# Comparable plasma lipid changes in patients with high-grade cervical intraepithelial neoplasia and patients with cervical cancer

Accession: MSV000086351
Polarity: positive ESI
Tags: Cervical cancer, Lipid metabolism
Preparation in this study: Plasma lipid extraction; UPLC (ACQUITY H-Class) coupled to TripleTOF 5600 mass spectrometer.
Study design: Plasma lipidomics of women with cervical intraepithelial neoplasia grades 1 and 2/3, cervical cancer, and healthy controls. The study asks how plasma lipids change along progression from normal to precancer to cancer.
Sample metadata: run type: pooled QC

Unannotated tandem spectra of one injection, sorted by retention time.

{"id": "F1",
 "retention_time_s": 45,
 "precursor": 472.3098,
 "peak_mz": [177.1092,177.1261,437.2144,455.2616,455.2797,469.7398,472.3064,472.3125],
 "intensity": [0.101,0.065,0.065,0.101,0.101,0.032,0.640,1.000]}

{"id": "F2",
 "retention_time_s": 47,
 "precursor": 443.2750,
 "peak_mz": [59.0634,425.2579,443.2733,443.2793],
 "intensity": [0.168,0.109,0.668,1.000]}

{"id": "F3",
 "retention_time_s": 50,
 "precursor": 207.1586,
 "peak_mz": [73.0681,89.0593,89.0619,101.0927,101.0998,133.0836,145.1170,146.9165,146.9199,149.0994,151.0918,151.0970,207.1579],
 "intensity": [0.084,0.257,0.300,0.084,0.084,0.215,0.173,0.084,0.173,0.084,0.131,0.257,1.000]}

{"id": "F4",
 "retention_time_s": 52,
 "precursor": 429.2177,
 "peak_mz": [59.0601,59.0677,429.2206],
 "intensity": [0.109,0.109,1.000]}

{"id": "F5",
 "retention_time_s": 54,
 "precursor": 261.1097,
 "peak_mz": [89.1058,113.0604,170.9563,175.1512,179.1435,198.9039,200.9576,200.9696,200.9756,261.1068],
 "intensity": [0.049,0.049,0.049,0.049,0.049,0.049,0.049,0.049,0.098,1.000]}

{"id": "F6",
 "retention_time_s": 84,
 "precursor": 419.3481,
 "peak_mz": [59.0611,149.0182,256.1765,275.1587,419.3468],
 "intensity": [0.109,0.109,0.054,0.109,1.000]}

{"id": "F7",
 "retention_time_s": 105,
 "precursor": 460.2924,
 "peak_mz": [195.1225,363.2912,363.3020,363.3127,363.3181,363.3289,380.3284,380.3395,443.2027,460.2890,460.2981],
 "intensity": [0.168,0.223,0.554,1.000,0.500,0.223,0.446,0.668,0.054,0.554,0.500]}

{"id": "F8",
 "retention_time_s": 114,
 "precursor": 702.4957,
 "peak_mz": [227.2022,640.7745,702.4860,702.4935,702.5009],
 "intensity": [0.089,0.089,0.814,0.549,1.000]}

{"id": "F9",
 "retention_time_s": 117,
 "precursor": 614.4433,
 "peak_mz": [71.0901,227.1977,597.4099,597.4582,614.4373,614.4443],
 "intensity": [0.039,0.078,0.078,0.078,0.724,1.000]}

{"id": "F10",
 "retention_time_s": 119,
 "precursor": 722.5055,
 "peak_mz": [54.9810,317.2434,319.2649,353.2116,600.7985,617.4068,623.0014,630.9544,632.2184,642.4590,654.3784,660.7151,660.7514,660.8604,720.2599,722.4989,722.5140],
 "intensity": [0.042,0.042,0.042,0.042,0.042,0.042,0.042,0.042,0.042,0.042,0.042,0.042,0.042,0.042,0.088,1.000,0.866]}

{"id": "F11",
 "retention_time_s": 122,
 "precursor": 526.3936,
 "peak_mz": [227.2019,468.2953,468.3106,509.3552,509.4094,524.7405,526.3860],
 "intensity": [0.194,0.796,0.301,0.194,0.495,0.097,1.000]}

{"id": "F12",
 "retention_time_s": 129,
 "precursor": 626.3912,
 "peak_mz": [566.1018,566.8820,567.6627,568.3126,568.3193,568.3260,568.3395,568.3530,568.3665,626.3854,626.3960],
 "intensity": [0.065,0.065,0.065,0.449,0.452,1.000,0.811,0.582,0.254,0.607,0.573]}

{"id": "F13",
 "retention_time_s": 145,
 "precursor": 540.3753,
 "peak_mz": [464.2957,479.2064,482.3074,482.3167,482.3229,482.3322,482.3384,540.3745,540.3811],
 "intensity": [0.063,0.066,0.354,1.000,0.677,0.354,0.288,0.351,0.288]}

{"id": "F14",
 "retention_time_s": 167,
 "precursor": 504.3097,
 "peak_mz": [189.1687,193.0615,363.2851,399.9788,400.1088,400.2190,407.3252,419.1264,443.2582,486.2990,504.3096,504.3159],
 "intensity": [0.057,0.057,0.178,0.057,0.057,0.057,0.057,0.057,0.057,0.115,0.943,1.000]}

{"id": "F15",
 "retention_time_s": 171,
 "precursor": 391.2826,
 "peak_mz": [57.0729,113.1312,149.0201,149.0253,167.0005,167.0279,167.0315,167.0352,279.1573,391.2812],
 "intensity": [0.093,0.236,0.708,0.708,0.190,0.190,0.236,0.426,0.144,1.000]}

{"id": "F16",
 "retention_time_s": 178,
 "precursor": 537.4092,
 "peak_mz": [281.0496,282.0500,416.0381,504.1142,520.1327,520.1488,527.3367],
 "intensity": [0.645,1.000,0.645,1.000,0.645,1.000,0.677]}

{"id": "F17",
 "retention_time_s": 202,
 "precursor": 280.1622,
 "peak_mz": [149.0202,149.0236,149.0271,149.0357,150.0257,205.0829,206.0837,206.0877,206.0918,280.1595],
 "intensity": [0.685,1.000,0.612,0.183,0.674,0.203,0.405,0.608,0.337,0.736]}

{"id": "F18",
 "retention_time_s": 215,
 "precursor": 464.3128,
 "peak_mz": [404.2230,431.0874,431.0933,446.2977,447.0890,447.1099,447.1248,447.1338,464.3102,464.3163],
 "intensity": [0.109,0.223,0.168,0.109,0.109,0.332,0.277,0.168,0.668,1.000]}

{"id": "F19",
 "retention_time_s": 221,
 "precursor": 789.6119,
 "peak_mz": [153.0936,745.8163,789.6027,789.6146],
 "intensity": [0.048,0.096,0.799,1.000]}

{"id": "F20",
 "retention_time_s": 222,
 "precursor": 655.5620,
 "peak_mz": [524.3740,638.2826,638.2969,638.3147,655.5677],
 "intensity": [0.115,0.115,0.299,0.172,1.000]}

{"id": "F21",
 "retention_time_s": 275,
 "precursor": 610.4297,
 "peak_mz": [355.0731,417.3672,557.3815,610.4303,610.4373],
 "intensity": [0.152,0.226,0.115,0.833,1.000]}

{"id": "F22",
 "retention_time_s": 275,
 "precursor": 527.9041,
 "peak_mz": [117.0890,519.3815,519.3912,519.3976,519.9162,527.8976,527.9105],
 "intensity": [0.033,0.274,0.204,0.204,0.067,1.000,0.796]}

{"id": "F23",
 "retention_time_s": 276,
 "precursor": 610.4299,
 "peak_mz": [355.0731,417.3672,417.3730,417.3788,557.3783,610.4304],
 "intensity": [0.182,0.226,0.363,0.226,0.137,1.000]}

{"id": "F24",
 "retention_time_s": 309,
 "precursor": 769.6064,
 "peak_mz": [172.9201,709.3773,769.6021,769.6100],
 "intensity": [0.061,0.061,0.816,1.000]}

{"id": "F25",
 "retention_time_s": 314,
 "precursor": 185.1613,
 "peak_mz": [55.0228,84.0799,107.0710,124.9795,141.0724,144.0550,170.0892,185.1615],
 "intensity": [0.164,0.328,0.328,0.328,0.328,0.328,0.328,1.000]}

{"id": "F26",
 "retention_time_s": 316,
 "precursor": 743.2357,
 "peak_mz": [59.0612,743.2259,743.2336,743.2413],
 "intensity": [0.097,0.807,0.804,1.000]}

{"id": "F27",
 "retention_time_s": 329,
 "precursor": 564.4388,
 "peak_mz": [178.1258,519.9614,562.6811,564.4353,564.4420],
 "intensity": [0.025,0.025,0.049,1.000,0.592]}

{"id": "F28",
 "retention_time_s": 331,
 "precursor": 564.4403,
 "peak_mz": [59.0633,547.3298,564.4417],
 "intensity": [0.037,0.074,1.000]}

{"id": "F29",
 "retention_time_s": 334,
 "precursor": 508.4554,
 "peak_mz": [239.1472,491.4075,491.4169,491.4231,491.4325,491.4419,491.4513,508.4502,508.4566],
 "intensity": [0.068,0.105,0.206,0.240,0.378,0.344,0.139,0.723,1.000]}

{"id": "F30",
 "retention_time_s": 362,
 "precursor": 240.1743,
 "peak_mz": [59.0514,85.0427,127.0811,127.0843,133.0834,180.9750,240.1704],
 "intensity": [0.164,0.328,0.508,1.000,0.328,0.508,0.672]}
